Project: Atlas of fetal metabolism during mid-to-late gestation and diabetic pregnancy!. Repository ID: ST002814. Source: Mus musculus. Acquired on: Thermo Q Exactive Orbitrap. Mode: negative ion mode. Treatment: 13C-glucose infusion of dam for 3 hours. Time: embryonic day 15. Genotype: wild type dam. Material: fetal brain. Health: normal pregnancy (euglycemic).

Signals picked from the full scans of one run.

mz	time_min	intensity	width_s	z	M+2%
254.9181	16.74	1.5e5	234	-	-
184.9885	16.74	2.2e4	21	-	-
172.9688	16.79	2.3e5	234	-	-
182.9559	16.79	7.8e4	83	-	-
173.9686	16.79	1.4e4	171	-	-
183.0284	16.85	7.1e4	21	-	-
95.0037	16.85	1.6e4	87	-	-
370.8918	16.85	1.3e4	185	-	-
276.9254	16.91	1.8e4	83	-	-
254.9299	16.91	1.7e4	121	-	-
238.8897	16.96	1.7e4	24	-	-
156.9068	17.08	3.8e4	49	-	-
94.9888	17.08	2.1e4	124	-	-
198.9481	17.08	1.4e4	227	-	-
194.9631	17.08	1.3e4	139	-	-
182.9300	17.25	4.5e4	80	-	-
354.8772	17.32	7.0e4	213	-	-
336.8667	17.32	3.2e4	230	-	-
184.9334	17.32	2.8e4	35	-	-
255.9176	17.32	1.8e4	206	-	-
94.9696	17.32	1.5e4	31	-	-
222.9138	17.43	1.0e5	286	-	-
194.9510	17.49	1.0e5	209	-	-
106.0395	17.49	1.7e4	101	-	-
376.8591	17.55	4.8e4	100	-	-
300.9027	17.55	1.3e4	278	-	-
520.8071	17.61	1.5e4	142	-	-
180.9567	17.67	9.1e4	289	1	-
272.0178	17.67	2.7e4	292	-	-
276.9003	17.67	2.3e4	122	-	-
248.9265	17.67	1.6e4	52	-	-
118.0075	17.67	1.5e4	244	-	-
294.9104	17.72	4.6e4	125	-	-
182.9872	17.78	8.1e4	21	-	-
312.0100	17.78	5.8e4	63	-	-
290.0282	17.78	3.9e4	286	-	-
316.8919	17.78	2.3e4	38	-	-
460.8412	17.78	2.2e4	52	-	-
260.9225	17.78	2.0e4	69	-	-
206.9361	17.78	1.7e4	245	-	-
200.9402	17.78	1.6e4	289	-	-
185.0283	17.78	1.6e4	49	-	-
320.8895	17.78	1.5e4	97	-	-
246.9288	17.84	9.6e4	59	1	-
234.9437	17.84	5.4e4	56	-	-
262.9070	17.84	4.6e4	56	-	-
377.9814	17.84	4.3e4	45	-	-
306.8961	17.84	2.9e4	80	-	-
426.8532	17.84	2.8e4	32	-	-
288.8859	17.84	2.4e4	38	-	-
342.8716	17.84	2.2e4	49	-	-
94.9546	17.84	1.6e4	83	-	-
247.9107	17.84	1.4e4	42	-	-
296.8812	17.84	1.3e4	170	-	-
244.9047	17.90	9.0e4	45	-	-
328.8777	17.90	6.6e4	45	-	-
312.9006	17.90	5.1e4	45	-	-
394.8485	17.90	5.0e4	28	-	-
224.9144	17.90	4.6e4	97	-	-
300.9154	17.90	3.7e4	39	-	-
264.9073	17.90	3.3e4	45	-	-
448.8348	17.90	3.1e4	24	-	-
482.8240	17.90	2.4e4	34	-	-
429.8361	17.90	2.3e4	14	-	-
330.8793	17.90	1.9e4	31	-	-
382.8636	17.90	1.8e4	35	-	-
323.8731	17.90	1.7e4	35	-	-
182.9793	17.90	1.7e4	66	-	-
138.9813	17.90	1.4e4	206	-	-
343.8696	17.90	1.3e4	14	-	-
352.8925	17.95	3.7e4	35	-	-
388.8634	17.95	3.5e4	11	-	-
418.8644	17.95	3.3e4	24	-	-
335.8815	17.95	3.0e4	14	-	-
368.8671	17.95	2.9e4	21	-	-
378.8718	17.95	2.7e4	31	-	-
421.8486	17.95	2.5e4	17	-	-
417.9739	17.95	2.1e4	24	-	-
454.8383	17.95	2.0e4	18	-	-
304.9000	17.95	1.5e4	21	-	-
238.9121	17.95	1.4e4	17	-	-
266.9282	18.01	1.1e5	51	-	-
372.8917	18.01	7.7e4	31	-	-
291.8941	18.01	6.8e4	21	-	-
332.8996	18.01	6.1e4	27	-	-
303.9011	18.01	5.9e4	27	-	-
311.8898	18.01	5.1e4	24	-	-
250.9194	18.01	4.4e4	24	-	-
371.8688	18.01	3.5e4	14	-	-
434.8403	18.01	3.4e4	28	-	-
101.9792	18.01	3.4e4	38	-	-
441.8442	18.01	3.4e4	14	-	-
338.8834	18.01	3.0e4	17	-	-
239.9284	18.01	2.8e4	21	-	-
370.8712	18.01	2.7e4	24	-	-
318.8868	18.01	2.7e4	17	-	-
474.8306	18.01	2.6e4	14	-	-
283.9054	18.01	2.5e4	21	-	-
313.9012	18.01	2.4e4	31	-	-
436.8423	18.01	2.4e4	17	-	-
391.8661	18.01	2.4e4	14	-	-
346.8865	18.01	2.4e4	24	-	-
483.9447	18.01	1.9e4	17	-	-
485.8203	18.01	1.4e4	14	-	-
438.8632	18.07	7.3e4	20	-	-
356.8834	18.07	6.4e4	24	-	-
409.8654	18.07	6.4e4	20	-	-
336.8871	18.07	6.3e4	20	2	-
100.9719	18.07	6.1e4	17	-	-
366.8840	18.07	6.0e4	27	-	-
344.8753	18.07	6.0e4	20	-	-
397.8575	18.07	5.7e4	20	-	-
364.8714	18.07	5.6e4	20	-	-
373.8834	18.07	5.6e4	17	-	-
442.8504	18.07	5.1e4	20	-	-
389.8687	18.07	5.0e4	27	-	-
333.8971	18.07	4.9e4	31	-	-
306.9204	18.07	4.8e4	27	-	-
417.8538	18.07	4.7e4	31	-	-
495.8332	18.07	4.4e4	27	-	-
478.8555	18.07	4.2e4	31	-	-
523.8172	18.07	4.2e4	20	-	-
548.8142	18.07	3.8e4	27	-	-
556.8033	18.07	3.5e4	24	-	-
384.8743	18.07	3.3e4	20	-	-
470.8349	18.07	3.0e4	27	-	-
576.7994	18.07	2.9e4	27	-	-
432.8560	18.07	2.6e4	30	-	-
424.8513	18.07	2.5e4	14	-	-
320.9019	18.07	2.4e4	31	-	-
292.9083	18.07	2.2e4	45	-	-
331.8924	18.07	1.9e4	17	-	-
469.8436	18.07	1.8e4	14	-	-
646.7814	18.07	1.7e4	20	-	-
129.9987	18.07	1.6e4	121	-	-
210.0791	18.07	1.5e4	21	-	-
606.7769	18.07	1.3e4	14	-	-
524.8274	18.07	1.3e4	14	-	-
101.0106	18.12	8.5e4	34	-	-
182.9382	18.12	6.1e4	20	-	-
515.8288	18.12	5.7e4	24	-	-
450.8397	18.12	5.2e4	31	-	-
462.8472	18.12	5.2e4	24	-	-
399.8685	18.12	4.8e4	20	-	-
386.8791	18.12	4.8e4	27	-	-
452.8506	18.12	4.7e4	24	-	-
100.9797	18.12	4.2e4	24	-	-
503.8215	18.12	3.9e4	27	-	-
376.8644	18.12	2.8e4	27	-	-
715.7509	18.12	2.6e4	24	-	-
184.9510	18.12	2.6e4	216	-	-
184.9355	18.12	2.4e4	20	-	-
544.8259	18.12	1.7e4	17	-	-
100.9947	18.18	1.4e5	13	-	-
632.7889	18.18	1.4e5	24	1	-
453.8481	18.18	7.8e4	27	-	-
100.9870	18.18	7.5e4	37	-	-
601.8015	18.18	6.7e4	24	-	-
754.0787	18.18	5.6e4	20	-	-
419.8648	18.18	4.8e4	31	-	-
652.7873	18.18	4.8e4	24	-	-
538.8185	18.18	4.7e4	24	-	-
558.8140	18.18	4.4e4	24	-	-
122.9488	18.18	4.4e4	31	-	-
485.8359	18.18	4.0e4	27	-	-
662.7700	18.18	3.9e4	27	-	-
184.9863	18.18	3.4e4	41	-	-
591.8001	18.18	3.4e4	13	-	-
758.7485	18.18	3.2e4	17	-	-
560.3138	18.18	3.1e4	24	2	-
686.2732	18.18	3.0e4	20	2	-
772.2404	18.18	3.0e4	13	2	-
439.8609	18.18	2.6e4	17	-	-
295.4041	18.18	2.4e4	24	-	-
683.7673	18.18	2.4e4	20	-	-
788.7363	18.18	2.4e4	20	-	-
182.9959	18.18	2.3e4	24	-	-
578.8111	18.18	2.3e4	20	-	-
655.2851	18.18	2.3e4	20	-	-
970.6749	18.18	2.1e4	20	-	-
767.7415	18.18	2.1e4	17	-	-
156.1014	18.18	1.6e4	538	-	-
100.0388	18.18	1.3e4	83	-	-
930.6862	18.24	2.3e5	27	1	-
546.8223	18.24	2.0e5	27	-	-
685.7707	18.24	1.8e5	20	1	-
738.7532	18.24	1.3e5	20	1	-
771.7396	18.24	1.3e5	20	1	-
654.7843	18.24	1.3e5	24	-	-
484.8483	18.24	1.2e5	34	-	-
791.7360	18.24	1.1e5	17	-	-
182.9546	18.24	9.0e4	135	-	-
401.3678	18.24	8.8e4	24	-	-
378.8843	18.24	8.8e4	34	-	-
314.8986	18.24	7.9e4	27	-	-
908.7034	18.24	7.8e4	24	-	-
802.7375	18.24	6.9e4	20	-	-
368.3819	18.24	6.4e4	27	-	-
696.7742	18.24	6.0e4	20	-	-
767.4104	18.24	5.9e4	17	-	-
760.7479	18.24	5.5e4	20	-	-
897.7015	18.24	5.3e4	20	-	-
732.0891	18.24	5.1e4	17	-	-
855.7208	18.24	5.0e4	13	-	-
590.8127	18.24	4.6e4	27	-	-
813.7286	18.24	4.4e4	20	-	-
343.8949	18.24	4.4e4	34	-	-
866.7109	18.24	4.3e4	13	-	-
789.3995	18.24	4.3e4	13	-	-
505.8320	18.24	4.2e4	24	-	-
580.3096	18.24	4.2e4	20	2	-
983.6662	18.24	4.1e4	17	-	-
838.0532	18.24	3.9e4	17	-	-
666.2774	18.24	3.9e4	20	2	-
644.7825	18.24	3.8e4	17	-	-
749.7571	18.24	3.7e4	17	-	-
719.2595	18.24	3.3e4	17	2	-
895.3642	18.24	3.1e4	13	-	-
182.9786	18.24	3.1e4	79	-	-
739.2566	18.24	2.9e4	13	2	-
817.3936	18.24	2.6e4	13	-	-
780.7555	18.24	2.4e4	13	-	-
359.8903	18.24	2.4e4	34	-	-
472.8477	18.24	2.4e4	20	-	-
782.0727	18.24	2.3e4	13	-	-
919.6909	18.24	2.3e4	17	-	-
293.9186	18.24	2.2e4	31	-	-
664.7782	18.24	2.2e4	20	-	-
641.7759	18.24	2.0e4	24	-	-
716.7855	18.24	2.0e4	13	-	-
91.6374	18.24	2.0e4	17	-	-
633.2912	18.24	1.9e4	13	2	-
184.9417	18.24	1.7e4	24	-	-
449.8590	18.24	1.3e4	24	-	-
100.9578	18.29	1.0e5	20	-	-
101.0117	18.29	9.7e4	34	-	-
268.9233	18.29	9.3e4	31	-	-
844.7199	18.29	8.3e4	17	-	-
122.9802	18.29	8.0e4	20	-	-
526.8252	18.29	7.7e4	27	-	-
348.3860	18.29	6.5e4	27	2	-
237.9311	18.29	6.5e4	27	-	-
122.9622	18.29	6.2e4	17	-	-
683.4364	18.29	6.1e4	20	-	-
877.7031	18.29	6.1e4	20	-	-
123.0030	18.29	5.8e4	20	-	-
707.7651	18.29	5.8e4	24	-	-
100.9908	18.29	5.2e4	27	-	-
100.9769	18.29	4.9e4	17	-	-
643.7935	18.29	4.5e4	20	-	-
613.2952	18.29	4.2e4	20	2	-
82.9730	18.29	3.9e4	20	-	-
188.9651	18.29	3.7e4	17	-	-
100.9886	18.29	3.7e4	31	-	-
182.9456	18.29	3.5e4	20	-	-
122.9560	18.29	3.3e4	17	-	-
188.9311	18.29	3.1e4	20	-	-
440.8840	18.29	3.1e4	34	-	-
184.9928	18.29	2.9e4	24	-	-
189.0066	18.29	2.8e4	27	-	-
122.9748	18.29	2.8e4	17	-	-
166.9787	18.29	2.8e4	20	-	-
84.9891	18.29	2.7e4	31	-	-
188.8689	18.29	2.6e4	20	-	-
122.9721	18.29	2.5e4	13	-	-
166.9485	18.29	2.4e4	17	-	-
140.9946	18.29	2.3e4	24	-	-
228.9674	18.29	2.3e4	24	-	-
168.9714	18.29	2.3e4	17	-	-
794.7262	18.29	2.3e4	13	-	-
184.9750	18.29	2.0e4	17	-	-
750.7455	18.29	2.0e4	17	-	-
99.0047	18.29	2.0e4	38	-	-
144.9928	18.29	2.0e4	31	-	-
145.0202	18.29	1.5e4	27	-	-
145.9818	18.35	2.2e5	24	1	-
96.9867	18.35	1.9e5	27	-	-
200.9559	18.35	1.6e5	62	-	-
134.9839	18.35	1.6e5	37	-	-
100.0000	18.35	1.5e5	27	-	-
182.9891	18.35	1.0e5	55	-	-
277.9235	18.35	9.7e4	34	-	-
726.7452	18.35	6.6e4	14	-	-
160.9631	18.35	6.5e4	37	-	-
746.7439	18.35	6.2e4	20	-	-
147.9611	18.35	4.8e4	27	-	-
356.9023	18.35	4.8e4	38	-	-
779.7265	18.35	4.5e4	17	-	-
246.9413	18.35	4.5e4	27	-	-
165.9718	18.35	4.4e4	24	-	-
187.9538	18.35	4.3e4	24	-	-
609.7869	18.35	4.2e4	27	-	-
852.7105	18.35	3.8e4	17	-	-
99.0411	18.35	3.1e4	34	-	-
768.7343	18.35	2.6e4	24	-	-
164.9765	18.35	2.5e4	21	-	-
704.7613	18.35	2.5e4	24	-	-
150.9609	18.35	2.2e4	17	-	-
757.7429	18.35	2.2e4	20	-	-
716.7543	18.35	1.8e4	20	-	-
156.0650	18.35	1.7e4	27	-	-
375.8673	18.41	1.8e5	18	-	-
100.9725	18.41	1.5e5	24	-	-
182.9349	18.41	9.3e4	90	-	-
122.9507	18.41	9.1e4	24	-	-
673.7620	18.41	8.9e4	17	-	-
620.7808	18.41	7.9e4	17	-	-
587.7941	18.41	7.5e4	14	1	-
567.7987	18.41	7.1e4	14	-	-
946.6592	18.41	6.2e4	14	-	-
640.7763	18.41	6.1e4	14	-	-
693.7574	18.41	5.9e4	14	-	-
178.9740	18.41	5.5e4	38	-	-
124.0000	18.41	4.4e4	31	-	-
143.0309	18.41	4.2e4	34	-	-
184.9329	18.41	4.0e4	72	-	-
114.9997	18.41	3.9e4	75	-	-
799.7241	18.41	3.9e4	14	-	-
81.9894	18.41	3.8e4	37	-	-
832.7079	18.41	3.6e4	20	-	-
100.9700	18.41	3.6e4	17	-	-
184.9382	18.41	3.3e4	14	-	-
253.9259	18.41	3.3e4	27	-	-
122.9697	18.41	3.0e4	24	-	-
100.9975	18.41	2.8e4	24	-	-
228.9563	18.41	2.8e4	27	-	-
122.9600	18.41	2.6e4	24	-	-
131.9662	18.41	2.2e4	17	-	-
456.8324	18.46	1.7e5	14	-	-
628.7676	18.46	1.6e5	14	-	-
522.8036	18.46	1.5e5	14	-	-
840.6957	18.46	1.4e5	14	-	-
100.9567	18.46	1.1e5	41	-	-
734.7310	18.46	9.5e4	14	-	-
562.7961	18.46	8.1e4	14	-	-
500.8224	18.46	6.2e4	14	-	-
122.9295	18.46	5.3e4	31	-	-
461.8349	18.46	3.7e4	14	-	-
670.7572	18.46	3.6e4	20	-	-
184.8932	18.46	2.8e4	141	-	-
140.9319	18.46	2.4e4	20	-	-
184.8996	18.46	1.8e4	20	-	-
137.9389	18.46	1.5e4	28	-	-
122.0313	18.46	1.5e4	545	-	-
288.8946	18.52	1.6e5	17	-	-
538.7775	18.52	1.1e5	14	-	-
472.8062	18.52	1.1e5	14	-	-
182.8976	18.52	8.7e4	62	-	-
100.9742	18.52	7.9e4	14	-	-
222.9225	18.58	9.7e4	41	-	-
178.9325	18.58	9.1e4	31	-	-
187.9328	18.58	6.9e4	24	-	-
450.7856	18.58	4.5e4	17	-	-
266.9127	18.58	3.1e4	24	-	-
304.8684	18.64	2.3e5	27	-	-
464.7615	18.64	2.0e5	14	-	-
382.8163	18.64	1.8e5	14	-	-
262.8769	18.64	9.9e4	31	-	-
216.9295	18.64	5.9e4	45	-	-
328.8479	18.64	5.4e4	17	-	-
466.7592	18.64	4.8e4	13	-	-
384.8144	18.64	3.4e4	17	-	-
182.9816	18.64	2.3e4	62	-	-
398.7902	18.69	1.5e5	31	-	-
480.7354	18.69	1.5e5	34	-	-
116.9527	18.69	1.2e5	41	-	-
442.7801	18.69	1.1e5	27	-	-
404.8241	18.69	1.1e5	27	-	-
244.9306	18.69	8.2e4	34	-	-
564.7179	18.69	7.5e4	17	-	-
482.7336	18.69	5.9e4	27	-	-
72.9609	18.69	5.7e4	13	-	-
400.7880	18.69	5.0e4	24	-	-
542.7354	18.69	5.0e4	24	-	-
116.9493	18.69	5.0e4	51	-	-
504.7801	18.69	4.8e4	20	-	-
602.6724	18.69	4.1e4	13	-	-
702.6281	18.69	3.4e4	31	-	-
360.8346	18.69	3.1e4	17	-	-
406.8223	18.69	2.0e4	17	-	-
116.9692	18.75	1.3e5	31	-	-
161.9559	18.75	1.0e5	34	-	-
580.6916	18.75	8.1e4	24	-	-
160.9397	18.75	7.3e4	31	-	-
138.9217	18.75	5.0e4	27	-	-
198.8926	18.75	4.6e4	20	-	-
158.9486	18.75	4.5e4	41	-	-
618.6465	18.75	3.9e4	38	-	-
642.6909	18.75	3.9e4	31	-	-
680.6467	18.75	3.8e4	41	-	-
163.9352	18.75	3.7e4	38	-	-
582.6894	18.75	3.1e4	27	-	-
184.9515	18.75	2.9e4	92	-	-
234.9020	18.75	1.7e4	58	-	-
116.9238	18.81	2.1e5	41	-	-
116.9546	18.81	1.9e5	31	-	-
182.9877	18.81	9.2e4	58	-	-
182.9547	18.81	8.7e4	75	-	-
344.8219	18.81	7.7e4	34	-	-
202.9166	18.81	6.4e4	62	-	-
